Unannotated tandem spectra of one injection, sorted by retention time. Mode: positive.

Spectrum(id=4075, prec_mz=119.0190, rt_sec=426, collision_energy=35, mass=[56.954,59.041,86.993,91.054,102.124], height=[64,65,100,79,64])

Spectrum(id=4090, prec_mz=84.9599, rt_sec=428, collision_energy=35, mass=[51.101,70.665,75.733,78.190,78.407], height=[83,100,77,78,90])

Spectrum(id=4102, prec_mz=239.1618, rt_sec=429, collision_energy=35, mass=[52.906,65.894,81.868,91.058,239.163], height=[17,16,20,20,100])

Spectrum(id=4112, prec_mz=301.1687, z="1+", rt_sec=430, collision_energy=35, mass=[51.918,56.965,57.070,70.070,84.960,91.074,124.056,149.969,149.980,149.997,150.006,156.895,273.174,301.170], height=[32,52,39,31,100,33,31,34,39,55,42,35,48,95])

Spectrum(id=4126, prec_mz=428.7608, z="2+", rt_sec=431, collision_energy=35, mass=[51.090,56.639,70.065,80.835,84.081,86.097,87.100,129.103,141.506,173.535,199.181,200.140,227.176,359.030,396.263,515.323,523.722,630.350], height=[6,7,7,6,9,100,9,36,6,14,37,8,9,12,10,14,7,21])

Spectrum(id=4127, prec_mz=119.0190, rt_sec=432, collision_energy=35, mass=[53.509,56.461,61.079,61.252,61.354,67.565,70.196,72.081,72.242,72.501,76.498,90.281,92.822], height=[73,69,75,78,72,77,76,83,76,100,71,82,78])

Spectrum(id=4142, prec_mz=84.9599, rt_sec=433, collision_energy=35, mass=[54.359,57.947,73.499], height=[98,88,100])

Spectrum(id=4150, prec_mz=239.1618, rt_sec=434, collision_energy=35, mass=[50.937,63.006,140.111,195.006,239.162], height=[18,18,20,20,100])

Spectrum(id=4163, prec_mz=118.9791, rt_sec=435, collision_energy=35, mass=[55.055,72.081,84.882,91.055], height=[95,90,70,100])

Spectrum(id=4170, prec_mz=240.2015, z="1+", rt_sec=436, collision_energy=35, mass=[70.987,76.013,88.046,94.989,240.202], height=[43,46,43,44,100])

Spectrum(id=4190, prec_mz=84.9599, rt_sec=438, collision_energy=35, mass=[60.369,63.659,77.756,81.723], height=[94,100,94,97])

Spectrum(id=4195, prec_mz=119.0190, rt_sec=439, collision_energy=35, mass=[59.050,87.081,111.058,111.952,114.865], height=[69,98,100,67,70])

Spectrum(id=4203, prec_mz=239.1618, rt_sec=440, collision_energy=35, mass=[93.884,133.093,154.877,195.976,203.874,239.163], height=[17,19,22,16,20,100])

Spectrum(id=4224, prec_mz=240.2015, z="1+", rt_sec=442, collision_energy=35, mass=[67.058,67.060,120.108,240.202], height=[60,100,66,88])

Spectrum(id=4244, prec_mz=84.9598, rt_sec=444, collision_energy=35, mass=[51.183,59.465,61.215,61.429,62.829,73.550,78.650], height=[76,90,100,76,92,89,78])

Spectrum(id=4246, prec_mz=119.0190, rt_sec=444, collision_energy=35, mass=[61.129,72.045,72.081,74.529,79.367,90.477,104.608], height=[83,100,97,98,97,99,90])

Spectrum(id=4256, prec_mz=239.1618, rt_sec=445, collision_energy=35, mass=[224.278,239.162], height=[15,100])

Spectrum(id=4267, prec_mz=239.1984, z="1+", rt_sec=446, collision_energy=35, mass=[67.054,92.019,152.011,239.199], height=[9,8,9,100])

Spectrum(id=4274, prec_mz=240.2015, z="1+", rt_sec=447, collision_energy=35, mass=[51.003,96.927,143.870,240.202], height=[49,46,50,100])

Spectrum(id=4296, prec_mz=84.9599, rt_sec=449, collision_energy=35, mass=[51.043,51.705,67.114], height=[91,87,100])

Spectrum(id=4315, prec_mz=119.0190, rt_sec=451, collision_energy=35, mass=[57.081,67.910,72.081,73.080,82.899], height=[92,95,100,93,99])

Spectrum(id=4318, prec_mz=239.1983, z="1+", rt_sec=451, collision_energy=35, mass=[53.007,71.945,73.047,74.092,95.086,133.868,239.199], height=[5,6,6,6,10,6,100])

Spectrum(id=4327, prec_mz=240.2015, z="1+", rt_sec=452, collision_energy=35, mass=[51.403,52.202,54.381,72.143,118.869,141.359,197.537,240.203], height=[78,78,81,78,75,96,83,100])

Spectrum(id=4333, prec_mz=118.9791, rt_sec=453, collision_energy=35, mass=[56.012,59.049,69.070,72.045,91.055], height=[62,65,82,100,71])

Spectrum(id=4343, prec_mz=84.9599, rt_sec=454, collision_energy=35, mass=[56.965,58.942,62.772,64.459,72.634,79.039,80.736], height=[100,95,76,97,85,83,79])

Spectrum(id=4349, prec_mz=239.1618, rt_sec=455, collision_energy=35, mass=[50.049,91.054,156.160,212.849,239.162], height=[16,17,19,19,100])

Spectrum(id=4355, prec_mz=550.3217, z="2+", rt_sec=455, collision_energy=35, mass=[72.081,86.097,185.165,186.088,213.160,246.182,265.468,312.230,383.714,444.246,444.750,550.324,560.307,617.203,675.333,788.419,789.420,887.487], height=[78,62,100,9,94,7,7,15,7,10,11,10,13,8,23,20,8,15])

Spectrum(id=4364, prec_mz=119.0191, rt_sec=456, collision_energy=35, mass=[69.070,72.045,72.081,79.956], height=[72,64,100,64])

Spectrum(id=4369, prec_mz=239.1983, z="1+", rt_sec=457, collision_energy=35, mass=[66.979,67.055,93.070,95.927,97.995,117.840,126.159,167.970,239.199], height=[7,8,8,6,7,7,7,7,100])

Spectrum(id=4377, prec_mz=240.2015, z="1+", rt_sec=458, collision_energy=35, mass=[57.079,117.919,119.853,219.058,240.204], height=[53,43,41,46,100])

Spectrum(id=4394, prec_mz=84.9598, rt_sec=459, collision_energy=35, mass=[52.210,62.824,82.483], height=[100,81,94])

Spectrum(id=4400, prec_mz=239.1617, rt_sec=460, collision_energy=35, mass=[85.074,91.001,95.086,103.000,239.163], height=[24,20,21,19,100])

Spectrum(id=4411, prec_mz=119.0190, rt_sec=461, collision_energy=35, mass=[57.610,63.008,71.905,73.390,79.122,86.342,99.245,100.588,105.004,105.723,114.510], height=[90,99,83,77,85,81,78,93,100,85,79])

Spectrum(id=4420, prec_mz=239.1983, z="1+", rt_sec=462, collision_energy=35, mass=[50.908,157.017,239.199], height=[7,7,100])

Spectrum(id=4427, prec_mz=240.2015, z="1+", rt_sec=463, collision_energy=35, mass=[50.021,58.977,98.868,210.244,224.867,240.202], height=[63,60,58,62,60,100])

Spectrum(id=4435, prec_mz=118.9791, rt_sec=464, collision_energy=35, mass=[50.249,62.369,63.132,63.379,69.070,73.330,75.015,82.366,83.592,86.993,89.654,113.832], height=[44,43,43,43,100,45,42,48,39,42,39,51])

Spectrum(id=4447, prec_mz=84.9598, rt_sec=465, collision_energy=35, mass=[60.924,64.982,72.942], height=[100,89,96])

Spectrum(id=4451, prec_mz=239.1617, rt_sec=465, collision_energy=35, mass=[51.955,82.884,95.086,133.101,196.171,239.163], height=[15,16,17,17,16,100])

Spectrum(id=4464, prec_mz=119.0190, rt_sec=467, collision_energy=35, mass=[63.008,69.070,85.898,87.081,89.956,91.055,106.898], height=[53,61,39,100,49,59,54])

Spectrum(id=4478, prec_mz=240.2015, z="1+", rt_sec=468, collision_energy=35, mass=[58.918,76.916,83.881,103.105,163.148,205.904,211.899,220.860,240.202], height=[39,45,46,43,44,40,41,56,100])

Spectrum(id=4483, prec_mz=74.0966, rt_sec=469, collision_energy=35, mass=[55.055,58.923,62.305,63.404,74.097], height=[19,14,13,12,100])

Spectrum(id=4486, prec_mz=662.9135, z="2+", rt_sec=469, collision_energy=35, mass=[61.773,68.580,86.097,90.564,97.488,150.006,150.023,173.536,199.181,459.818,491.575,518.429,541.263,662.917,865.485,884.008,918.729,1148.242], height=[11,12,46,11,11,13,11,18,19,11,13,12,11,100,12,12,11,12])

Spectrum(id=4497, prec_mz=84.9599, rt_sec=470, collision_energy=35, mass=[53.342,57.773,57.883,59.847,60.230,68.044,75.697], height=[80,100,81,88,79,86,93])

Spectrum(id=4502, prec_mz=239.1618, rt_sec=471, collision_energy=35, mass=[61.967,67.080,140.062,209.220,234.761,239.163], height=[18,22,17,21,19,100])

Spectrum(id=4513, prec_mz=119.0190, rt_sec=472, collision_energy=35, mass=[62.684,63.097,68.586,69.070,75.492,84.469,87.081,91.054,100.350,105.535], height=[46,44,46,51,50,49,100,66,43,47])

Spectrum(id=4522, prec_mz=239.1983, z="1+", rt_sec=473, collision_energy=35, mass=[52.970,78.874,80.050,81.070,85.088,95.907,140.821,161.917,202.828,223.166,239.199], height=[7,6,6,9,8,7,7,7,7,6,100])

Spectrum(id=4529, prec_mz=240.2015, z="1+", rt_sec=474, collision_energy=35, mass=[116.860,126.086,175.872,202.846,222.843,230.798,240.202], height=[50,52,48,65,47,61,100])

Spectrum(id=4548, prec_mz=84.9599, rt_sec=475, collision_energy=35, mass=[59.441,63.338,65.043,66.534,70.641,70.892,71.451,74.825], height=[85,82,100,90,92,89,87,96])

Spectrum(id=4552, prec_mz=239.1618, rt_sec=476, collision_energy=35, mass=[58.051,73.047,95.086,167.964,200.992,201.770,239.163], height=[22,22,21,22,21,21,100])

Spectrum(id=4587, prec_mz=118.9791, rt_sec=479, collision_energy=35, mass=[67.084,69.070,72.045,87.081], height=[75,100,73,76])

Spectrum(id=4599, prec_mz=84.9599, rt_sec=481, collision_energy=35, mass=[56.065,63.170,69.937,76.331], height=[85,83,88,100])

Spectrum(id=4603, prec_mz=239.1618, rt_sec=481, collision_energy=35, mass=[53.898,74.067,127.954,239.163], height=[14,16,15,100])

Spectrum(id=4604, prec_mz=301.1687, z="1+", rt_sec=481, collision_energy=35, mass=[56.965,57.996,73.100,84.960,141.028,168.083,188.026,282.084,286.313,301.170], height=[39,34,32,100,30,29,37,36,28,81])

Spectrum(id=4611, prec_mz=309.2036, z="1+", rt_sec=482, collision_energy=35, mass=[51.042,58.985,64.062,167.062,309.205], height=[9,8,8,10,100])

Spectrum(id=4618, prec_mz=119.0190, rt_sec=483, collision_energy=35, mass=[58.936,69.070,72.045,72.081,87.081,91.055,95.085], height=[66,100,77,77,88,89,58])

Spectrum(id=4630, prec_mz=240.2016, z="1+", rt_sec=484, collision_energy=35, mass=[97.983,125.071,131.046,240.203], height=[51,54,51,100])

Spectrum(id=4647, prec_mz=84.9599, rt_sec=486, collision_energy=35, mass=[50.838,63.627,74.610], height=[87,100,93])

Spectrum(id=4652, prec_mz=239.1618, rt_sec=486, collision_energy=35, mass=[99.907,100.852,148.087,187.092,196.173,211.753,239.162], height=[18,18,19,17,16,18,100])

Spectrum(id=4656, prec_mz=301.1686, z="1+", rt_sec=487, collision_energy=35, mass=[84.960,149.988,149.997,233.143,301.170], height=[83,43,38,41,100])

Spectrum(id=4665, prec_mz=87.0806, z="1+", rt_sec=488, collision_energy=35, mass=[69.070,87.081], height=[100,26])

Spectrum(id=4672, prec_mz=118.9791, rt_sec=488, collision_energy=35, mass=[55.055,59.013,69.070,72.081,75.997,87.081], height=[41,36,100,55,40,55])

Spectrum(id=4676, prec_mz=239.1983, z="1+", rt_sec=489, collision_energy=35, mass=[57.070,178.120,181.043,223.265,239.199], height=[8,8,7,9,100])

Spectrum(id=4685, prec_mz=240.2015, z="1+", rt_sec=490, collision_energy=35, mass=[52.782,73.721,82.585,94.138,124.438,140.629,145.602,157.105,162.772,194.870,229.377], height=[81,74,86,82,92,85,80,82,100,87,90])

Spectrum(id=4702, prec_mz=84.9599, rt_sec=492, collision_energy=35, mass=[56.965,58.577,60.258,63.124,73.502], height=[100,73,73,89,92])

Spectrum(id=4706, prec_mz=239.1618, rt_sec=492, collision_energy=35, mass=[69.070,77.073,87.075,114.007,133.019,188.197,236.081,236.185,239.163], height=[13,16,14,14,14,17,13,15,100])

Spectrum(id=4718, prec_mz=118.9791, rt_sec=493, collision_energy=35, mass=[52.993,69.070,72.045,72.081,76.092,83.882,87.081,90.126,112.995,116.927], height=[66,90,97,100,83,63,75,56,61,60])

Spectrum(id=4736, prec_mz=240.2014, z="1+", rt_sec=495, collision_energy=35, mass=[55.041,155.984,173.870,179.154,180.008,195.859,240.202], height=[77,82,95,91,86,100,90])

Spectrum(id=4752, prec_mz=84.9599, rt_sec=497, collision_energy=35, mass=[52.329,53.882,61.241,64.246], height=[91,100,85,91])

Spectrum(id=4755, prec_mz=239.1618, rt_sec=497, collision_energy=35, mass=[84.020,91.998,97.941,116.042,118.090,138.927,187.907,239.163], height=[14,12,14,15,15,13,13,100])

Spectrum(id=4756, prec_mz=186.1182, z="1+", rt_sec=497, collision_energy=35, mass=[69.070,85.994,107.086,108.029,123.117,161.936,186.119], height=[27,19,24,18,25,20,100])

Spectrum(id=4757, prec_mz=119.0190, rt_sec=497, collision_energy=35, mass=[50.041,58.980,58.987,63.929,69.070,74.097,87.081,91.055], height=[74,74,63,66,83,68,100,83])

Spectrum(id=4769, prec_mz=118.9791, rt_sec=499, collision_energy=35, mass=[55.055,57.481,69.070,86.602,91.054,95.464], height=[53,52,100,52,53,53])

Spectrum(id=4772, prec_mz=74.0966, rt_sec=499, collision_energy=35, mass=[50.775,55.054,61.105,62.686,74.097], height=[7,8,7,8,100])

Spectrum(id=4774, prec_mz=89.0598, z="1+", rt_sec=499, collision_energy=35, mass=[50.238,50.253,61.029,70.065,81.858,83.246,86.554], height=[35,38,100,62,34,33,37])

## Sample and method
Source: Vibrio cholerae
MS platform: Thermo Fusion Orbitrap
Study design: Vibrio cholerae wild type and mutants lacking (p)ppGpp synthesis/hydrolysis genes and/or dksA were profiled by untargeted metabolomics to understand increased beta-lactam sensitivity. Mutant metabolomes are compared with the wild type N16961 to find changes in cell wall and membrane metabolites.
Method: rp pos
Strain: N16961 background
Material: bacterial cells
Dataset: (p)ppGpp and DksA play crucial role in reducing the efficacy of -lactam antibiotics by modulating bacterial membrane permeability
